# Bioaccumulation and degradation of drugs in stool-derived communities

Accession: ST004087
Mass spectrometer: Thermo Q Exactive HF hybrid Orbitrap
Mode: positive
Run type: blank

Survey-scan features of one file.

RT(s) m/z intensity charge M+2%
77 117.0912 5.2e4 - -
77 318.9079 4.7e4 - -
77 163.0976 4.6e4 - -
77 139.9986 1.1e5 - -
77 184.1333 5.6e4 - -
77 218.1541 4.1e5 - -
77 196.1613 1.3e5 - -
77 216.0949 1.3e5 - -
77 77.0395 1.2e5 - -
77 214.0345 1.2e5 - -
77 209.1536 9.2e4 - -
77 190.9670 7.8e4 - -
77 69.0453 7.3e4 - -
77 145.0721 7.0e4 - -
77 197.1674 6.2e4 - -
77 126.0915 5.9e4 - -
77 141.1024 5.8e4 - -
77 421.2514 5.4e4 - -
77 145.1224 5.4e4 - -
77 98.9618 5.0e4 - -
77 293.1958 4.8e4 - -
77 409.8205 4.1e4 - -
78 123.0918 3.8e5 - -
78 358.2011 8.6e4 - -
78 308.8580 8.2e4 - -
78 351.2353 7.1e4 - -
78 98.9845 6.8e4 - -
78 300.2018 6.2e4 - -
78 82.0656 6.1e4 - -
78 112.0508 5.9e4 - -
78 404.8166 5.5e4 - -
78 173.9600 5.2e4 - -
78 180.1019 5.0e4 - -
78 132.0960 8.6e4 - -
78 99.0140 8.1e4 - -
78 184.9893 7.9e4 - -
78 99.0920 7.4e4 - -
78 252.1806 7.0e4 - -
78 112.0953 6.5e4 - -
78 194.1177 6.2e4 - -
78 286.8919 5.4e4 - -
78 291.8848 5.1e4 - -
79 196.2197 9.8e4 - -
79 272.1505 6.9e4 - -
79 222.0164 5.3e4 - -
79 137.0711 5.1e4 - -
79 184.1081 4.8e4 - -
79 182.9776 1.5e5 - -
79 185.1149 1.2e5 - -
79 289.1993 9.2e4 - -
79 214.1487 8.8e4 - -
79 126.0773 6.5e4 - -
79 141.0659 5.5e4 - -
79 190.1227 4.5e4 - -
79 339.3453 1.2e5 - -
79 271.1666 8.1e4 - -
79 133.0319 6.4e4 - -
79 196.1214 5.9e4 - -
79 99.0808 3.9e4 - -
80 182.9985 6.4e4 - -
80 196.1839 5.3e4 - -
80 345.8478 6.1e4 - -
80 306.9023 6.1e4 - -
80 231.1434 5.8e4 - -
80 102.1469 5.7e4 - -
80 386.8744 5.5e4 - -
80 148.0969 4.1e4 - -
81 170.1540 4.8e5 1 -
81 153.1275 1.4e5 - -
81 199.0803 1.0e5 - -
81 214.9700 4.5e4 - -
82 179.1431 1.1e5 - -
82 144.0656 5.8e4 - -
82 388.3421 4.6e4 - -
82 132.1298 6.9e4 - -
82 155.9855 5.9e4 - -
82 174.9571 5.2e4 - -
82 159.0306 5.1e4 - -
82 264.1958 5.0e4 - -
82 201.9760 5.0e4 - -
82 139.0502 1.3e5 - -
82 216.0950 1.2e5 - -
82 77.0394 1.1e5 - -
82 132.1079 9.1e4 - -
82 190.9783 4.7e4 - -
83 125.0821 1.5e5 - -
83 109.5218 6.5e4 - -
83 173.9963 5.6e4 - -
83 263.0243 5.4e4 - -
83 288.1959 4.1e5 - -
83 191.9622 3.5e5 - -
83 144.1384 1.4e5 - -
83 358.2014 4.9e4 - -
84 213.9831 3.2e5 - -
84 232.9888 9.0e4 - -
84 241.0019 8.8e4 - -
84 420.3187 7.0e4 - -
84 168.9196 5.8e4 - -
84 96.0812 5.7e4 - -
84 111.9847 5.6e4 - -
84 208.1810 4.6e4 - -
84 108.0740 4.5e4 - -
84 539.1501 3.7e4 - -
84 196.1800 1.6e5 - -
84 429.4052 1.4e5 - -
84 218.9812 9.5e4 - -
84 228.2323 9.4e4 - -
84 415.2115 9.2e4 - -
84 183.9848 9.0e4 - -
84 151.0866 5.9e4 - -
84 133.0320 4.7e4 - -
85 282.2065 9.3e4 - -
85 121.0844 6.3e4 - -
85 167.1068 6.0e4 - -
85 330.9312 5.7e4 - -
85 127.1119 5.0e4 - -
86 196.1592 1.6e5 - -
86 171.1381 9.4e4 - -
86 312.2172 7.9e4 - -
86 194.1178 7.3e4 - -
86 138.1026 6.0e4 - -
86 142.0040 5.2e4 - -
86 134.1062 4.9e4 - -
86 198.2361 4.2e4 - -
86 207.1242 8.2e5 - -
86 158.1540 6.1e5 - -
86 384.3474 5.6e5 - -
86 565.5669 4.2e5 - -
86 537.5356 3.9e5 - -
86 680.4806 2.7e5 - -
86 249.1346 1.6e5 - -
86 262.1803 9.8e4 - -
86 433.2418 6.4e4 - -
86 300.2018 6.3e4 - -
86 181.1223 5.8e4 - -
86 103.0546 4.6e4 - -
86 139.1117 4.1e4 - -
86 158.1176 7.0e5 - -
86 172.1526 1.4e5 - -
86 110.0716 1.3e5 - -
86 394.3527 1.0e5 - -
86 610.6246 8.7e4 - -
86 709.5149 8.4e4 - -
86 124.1123 8.1e4 - -
86 482.4052 7.7e4 - -
86 189.1135 7.5e4 - -
86 309.2273 7.3e4 - -
86 330.2641 7.3e4 - -
86 424.3635 6.4e4 - -
86 408.3684 6.4e4 - -
86 229.1547 6.1e4 - -
86 409.8204 5.8e4 - -
86 101.1077 5.7e4 - -
86 249.2060 5.1e4 - -
87 152.0819 5.3e4 - -
87 193.1085 1.8e5 - -
87 182.9697 6.8e4 - -
87 196.0481 5.7e4 - -
87 149.1174 5.4e4 - -
87 140.1265 4.6e4 - -
88 338.3419 4.9e5 - -
88 77.0395 1.1e5 - -
88 196.1197 1.0e5 - -
88 282.2793 8.4e4 - -
88 114.1280 7.1e4 - -
88 184.1333 6.8e4 - -
88 124.0617 6.5e4 - -
88 180.1020 6.0e4 - -
88 132.0742 6.0e4 - -
88 310.2224 5.9e4 - -
88 109.1015 5.6e4 - -
88 280.1628 5.5e4 - -
88 214.9700 5.4e4 - -
88 386.8740 5.2e4 - -
88 208.1696 5.1e4 - -
88 228.1959 3.1e5 1 -
88 183.9846 1.8e5 - -
88 214.1068 9.2e4 - -
88 582.5934 8.4e4 - -
88 99.5126 8.1e4 - -
88 350.3267 6.5e4 - -
88 73.0653 5.7e4 - -
88 168.9195 5.5e4 - -
88 196.1526 5.1e4 - -
88 300.9208 4.9e4 - -
88 171.9931 4.1e4 - -
88 99.0139 7.9e4 - -
88 141.0660 6.7e4 - -
88 282.9106 6.2e4 - -
88 188.1283 6.0e4 - -
88 304.9170 5.0e4 - -
88 682.4869 4.8e4 - -
89 566.5700 1.7e5 - -
89 271.1667 6.8e4 - -
89 179.1279 5.7e4 - -
89 167.1009 2.1e5 - -
89 196.1613 1.3e5 - -
89 158.0965 8.4e4 - -
90 212.1646 1.4e5 - -
90 593.5979 9.5e4 - -
